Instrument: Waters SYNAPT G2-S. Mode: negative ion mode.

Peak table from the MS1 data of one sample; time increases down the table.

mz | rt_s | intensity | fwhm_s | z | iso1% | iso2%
494.908 | 27 | 4.5e2 | 10 | - | - | -
216.943 | 27 | 2.5e2 | 4 | - | - | -
180.900 | 27 | 1.9e2 | 5 | - | - | -
456.861 | 27 | 1.6e2 | 4 | - | - | -
262.855 | 27 | 1.5e2 | 2 | - | - | -
234.933 | 27 | 1.2e2 | 3 | - | - | -
433.876 | 27 | 2.0e2 | 3 | - | - | -
668.828 | 27 | 1.8e2 | 3 | - | - | -
242.871 | 27 | 1.8e2 | 8 | - | - | -
462.838 | 27 | 1.6e2 | 2 | - | - | -
144.958 | 27 | 1.6e2 | 5 | - | - | -
450.880 | 27 | 3.4e2 | 3 | - | - | -
428.960 | 27 | 2.6e2 | 4 | - | - | -
240.870 | 27 | 2.6e2 | 8 | - | - | -
158.978 | 27 | 2.5e2 | 8 | - | - | -
208.960 | 27 | 1.9e2 | 2 | - | - | -
248.909 | 27 | 1.9e2 | 4 | - | - | -
654.844 | 27 | 1.8e2 | 3 | - | - | -
388.874 | 27 | 1.6e2 | 4 | - | - | -
157.012 | 27 | 6.0e2 | 3 | - | - | -
598.853 | 27 | 2.8e2 | 4 | - | - | -
524.845 | 27 | 1.7e2 | 6 | - | - | -
394.892 | 29 | 6.6e2 | 3 | - | - | -
339.867 | 29 | 4.1e2 | 3 | - | - | -
156.956 | 29 | 2.6e2 | 5 | - | - | -
161.894 | 29 | 2.5e2 | 5 | - | - | -
224.914 | 29 | 2.4e2 | 7 | - | - | -
279.856 | 29 | 1.9e2 | 5 | - | - | -
532.863 | 29 | 1.8e2 | 5 | - | - | -
224.939 | 29 | 1.7e2 | 8 | - | - | -
372.898 | 29 | 1.4e2 | 4 | - | - | -
211.909 | 30 | 2.2e2 | 2 | - | - | -
194.924 | 30 | 1.5e2 | 6 | - | - | -
522.912 | 30 | 1.3e2 | 4 | - | - | -
374.906 | 30 | 3.2e2 | 6 | - | - | -
134.987 | 30 | 2.3e2 | 6 | - | - | -
329.871 | 30 | 2.1e2 | 3 | - | - | -
178.948 | 30 | 2.0e2 | 5 | - | - | -
444.874 | 30 | 1.9e2 | 5 | - | - | -
322.912 | 30 | 4.0e2 | 5 | - | - | -
